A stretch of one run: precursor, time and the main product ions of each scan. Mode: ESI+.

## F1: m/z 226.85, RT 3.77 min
|MZ|Rel. Int.|
|:---|:---|
|97.92|6|
|140.89|13|
|152.72|4|
|164.83|10|
|181.45|5|
|189.60|9|
|194.71|25|
|198.79|5|
|207.56|14|
|209.05|100|

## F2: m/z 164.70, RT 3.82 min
|MZ|Rel. Int.|
|:---|:---|
|73.98|5|
|100.75|20|
|102.96|5|
|104.80|8|
|116.51|4|
|117.86|23|
|119.66|18|
|120.75|10|
|121.88|2|
|122.83|16|
|131.57|42|
|132.83|43|
|133.63|72|
|134.74|26|
|147.61|3|
|149.70|100|
|150.63|50|

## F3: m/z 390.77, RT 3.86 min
|MZ|Rel. Int.|
|:---|:---|
|148.89|100|
|149.51|5|
|166.79|88|
|178.72|18|
|260.03|7|
|277.41|4|
|278.63|44|
|347.29|7|

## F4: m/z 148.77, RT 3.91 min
|MZ|Rel. Int.|
|:---|:---|
|86.78|9|
|101.77|12|
|106.90|3|
|116.60|100|
|117.40|2|
|120.92|38|
|129.79|6|
|130.82|33|
|133.65|9|
|134.60|49|
|138.84|2|
|148.72|5|

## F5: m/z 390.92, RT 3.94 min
|MZ|Rel. Int.|
|:---|:---|
|112.62|10|
|149.00|100|
|166.67|55|
|180.54|2|
|223.88|3|
|250.63|4|
|260.58|16|
|278.04|7|
|278.82|37|
|375.66|16|

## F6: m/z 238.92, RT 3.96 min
|MZ|Rel. Int.|
|:---|:---|
|88.56|4|
|116.91|8|
|119.03|3|
|132.80|11|
|146.64|4|
|158.71|7|
|162.86|100|
|177.00|5|
|179.03|3|
|185.74|3|
|195.10|18|
|220.48|4|
|224.64|14|
|228.48|8|
|239.07|8|

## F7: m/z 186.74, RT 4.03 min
|MZ|Rel. Int.|
|:---|:---|
|123.94|5|
|125.93|8|
|126.89|19|
|130.96|7|
|137.04|24|
|140.81|28|
|150.69|69|
|152.01|16|
|154.80|28|
|167.95|49|
|168.68|100|
|171.74|4|
|172.89|6|

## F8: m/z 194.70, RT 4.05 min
|MZ|Rel. Int.|
|:---|:---|
|132.96|51|
|136.68|12|
|138.70|10|
|149.91|19|
|158.38|8|
|161.73|100|
|162.58|13|
|165.84|11|
|166.52|5|
|170.48|5|
|176.79|38|
|178.01|19|
|179.50|84|
|194.73|18|

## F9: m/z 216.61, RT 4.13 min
|MZ|Rel. Int.|
|:---|:---|
|112.94|9|
|114.91|2|
|127.96|10|
|136.36|4|
|140.69|19|
|146.93|3|
|159.66|4|
|173.08|24|
|180.68|18|
|183.64|4|
|189.10|7|
|197.85|7|
|198.74|100|
|199.57|13|
|204.60|6|

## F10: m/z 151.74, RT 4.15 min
|MZ|Rel. Int.|
|:---|:---|
|44.60|3|
|58.79|6|
|72.67|3|
|88.81|14|
|89.70|6|
|106.89|13|
|108.89|16|
|122.49|4|
|132.78|5|
|134.61|100|
|135.25|5|
|150.09|24|

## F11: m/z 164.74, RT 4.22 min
|MZ|Rel. Int.|
|:---|:---|
|58.54|10|
|84.94|18|
|89.65|4|
|95.46|8|
|102.73|11|
|104.88|14|
|118.58|18|
|119.68|12|
|120.55|12|
|121.71|9|
|129.78|10|
|131.61|44|
|132.75|73|
|133.64|96|
|134.79|13|
|145.86|7|
|146.85|15|
|149.07|36|
|149.70|100|
|150.54|80|
|164.46|3|

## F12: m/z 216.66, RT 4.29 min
|MZ|Rel. Int.|
|:---|:---|
|102.81|4|
|105.29|8|
|112.86|14|
|142.86|8|
|155.06|5|
|173.85|3|
|184.30|3|
|197.98|10|
|198.70|100|
|200.08|5|
|206.15|5|

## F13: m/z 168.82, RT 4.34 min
|MZ|Rel. Int.|
|:---|:---|
|84.15|4|
|95.02|6|
|98.62|7|
|106.89|11|
|107.84|6|
|108.63|8|
|110.69|6|
|122.89|3|
|132.43|16|
|136.68|4|
|141.14|6|
|150.13|5|
|150.78|100|
|152.02|5|
|154.43|11|
|158.70|4|
|168.87|4|

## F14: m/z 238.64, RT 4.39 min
|MZ|Rel. Int.|
|:---|:---|
|98.88|7|
|132.76|7|
|160.70|6|
|162.84|100|
|163.89|8|
|179.91|11|
|211.79|3|
|220.95|36|

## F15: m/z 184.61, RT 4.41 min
|MZ|Rel. Int.|
|:---|:---|
|96.78|8|
|107.23|26|
|120.17|22|
|124.74|37|
|127.33|24|
|128.78|8|
|137.96|22|
|138.77|11|
|148.70|41|
|151.47|5|
|152.53|10|
|155.74|11|
|157.08|15|
|166.99|100|
|169.40|9|
|171.69|9|

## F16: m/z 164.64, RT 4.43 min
|MZ|Rel. Int.|
|:---|:---|
|104.64|4|
|117.57|15|
|119.48|8|
|131.62|25|
|132.77|6|
|133.70|29|
|134.70|3|
|146.71|6|
|149.68|100|
|150.59|24|
|164.49|10|

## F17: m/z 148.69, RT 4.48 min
|MZ|Rel. Int.|
|:---|:---|
|59.77|3|
|93.00|10|
|115.54|8|
|116.59|100|
|119.90|7|
|120.99|21|
|129.94|22|
|130.73|54|
|133.77|23|
|134.61|48|
|138.49|5|
|148.75|12|

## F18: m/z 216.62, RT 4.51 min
|MZ|Rel. Int.|
|:---|:---|
|102.41|5|
|106.54|6|
|112.73|25|
|142.00|3|
|144.28|3|
|146.58|9|
|155.07|8|
|158.67|10|
|171.75|5|
|172.53|13|
|180.53|3|
|183.98|14|
|190.03|15|
|197.70|14|
|198.67|100|
|201.37|9|
|202.47|5|

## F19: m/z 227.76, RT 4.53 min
|MZ|Rel. Int.|
|:---|:---|
|82.80|8|
|98.72|14|
|111.82|9|
|124.78|5|
|153.88|6|
|166.82|8|
|180.94|19|
|181.73|11|
|186.14|11|
|191.01|16|
|192.23|12|
|193.15|4|
|200.67|5|
|208.58|100|
|210.64|41|

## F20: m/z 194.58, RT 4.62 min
|MZ|Rel. Int.|
|:---|:---|
|84.74|6|
|96.86|3|
|126.16|9|
|137.80|4|
|139.00|9|
|161.70|53|
|162.74|4|
|165.71|2|
|166.94|25|
|176.60|87|
|179.57|100|
|180.77|7|

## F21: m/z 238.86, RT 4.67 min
|MZ|Rel. Int.|
|:---|:---|
|118.74|7|
|123.09|9|
|140.73|16|
|149.04|6|
|162.86|100|
|164.94|24|
|172.25|7|
|197.03|4|
|202.47|6|
|203.72|4|
|206.72|4|
|207.74|9|
|221.01|17|
|224.46|7|
|239.22|9|

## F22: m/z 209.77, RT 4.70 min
|MZ|Rel. Int.|
|:---|:---|
|120.79|8|
|122.42|5|
|134.98|9|
|146.61|46|
|161.47|4|
|163.87|6|
|177.71|96|
|181.47|33|
|184.01|8|
|189.62|16|
|190.44|18|
|192.84|16|
|194.41|14|
|195.46|100|

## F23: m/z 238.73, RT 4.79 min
|MZ|Rel. Int.|
|:---|:---|
|87.00|3|
|162.88|100|
|164.99|11|
|178.58|3|
|202.58|12|
|203.30|5|
|210.55|24|
|211.76|7|
|220.76|63|
|224.24|9|
|238.37|5|

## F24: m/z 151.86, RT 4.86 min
|MZ|Rel. Int.|
|:---|:---|
|88.71|23|
|106.72|5|
|109.01|8|
|122.90|5|
|132.70|41|
|133.91|9|
|134.68|100|
|151.89|2|

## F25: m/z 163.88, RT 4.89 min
|MZ|Rel. Int.|
|:---|:---|
|89.01|8|
|102.07|11|
|104.82|30|
|106.28|45|
|107.01|3|
|118.91|19|
|119.59|5|
|120.92|3|
|130.75|3|
|131.55|100|
|133.62|73|
|134.61|10|
|136.29|9|
|145.01|10|
|149.66|88|

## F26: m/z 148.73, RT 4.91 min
|MZ|Rel. Int.|
|:---|:---|
|72.82|11|
|84.79|14|
|89.86|10|
|102.65|4|
|106.97|7|
|116.66|81|
|119.16|4|
|120.70|10|
|130.14|22|
|130.79|6|
|133.79|12|
|134.65|100|
|138.67|7|

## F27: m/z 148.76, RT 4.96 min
|MZ|Rel. Int.|
|:---|:---|
|84.47|10|
|105.03|10|
|106.60|3|
|116.15|6|
|116.76|100|
|121.02|36|
|130.17|14|
|130.83|12|
|133.81|9|
|134.51|44|
|148.37|9|

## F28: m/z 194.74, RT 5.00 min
|MZ|Rel. Int.|
|:---|:---|
|86.81|10|
|100.67|3|
|105.51|7|
|106.27|9|
|116.25|24|
|121.47|7|
|132.83|3|
|135.25|12|
|137.93|8|
|152.18|4|
|158.61|8|
|161.72|60|
|162.71|49|
|163.44|13|
|167.48|23|
|176.73|75|
|178.42|5|
|179.64|100|
|180.72|12|
|194.99|6|

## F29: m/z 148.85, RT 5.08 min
|MZ|Rel. Int.|
|:---|:---|
|80.78|9|
|86.59|4|
|116.67|100|
|120.39|2|
|129.84|2|
|130.81|10|
|133.79|18|
|134.59|53|
|138.65|7|
|149.14|3|

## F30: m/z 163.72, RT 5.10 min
|MZ|Rel. Int.|
|:---|:---|
|87.81|8|
|88.68|19|
|100.79|8|
|104.88|29|
|106.86|14|
|107.83|7|
|115.30|3|
|117.73|11|
|119.25|8|
|119.88|9|
|126.79|8|
|130.59|6|
|131.68|33|
|133.69|35|
|134.86|6|
|135.61|6|
|136.63|8|
|146.75|7|
|149.57|100|
|160.83|14|
|163.85|12|

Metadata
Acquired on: LCQ Advantage
Treatment: untreated
Run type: medium control
Data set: Biofilm inhibitor taurolithocholic acid alters colony morphology, specialized metabolism, and virulence of Pseudomonas aeruginosa
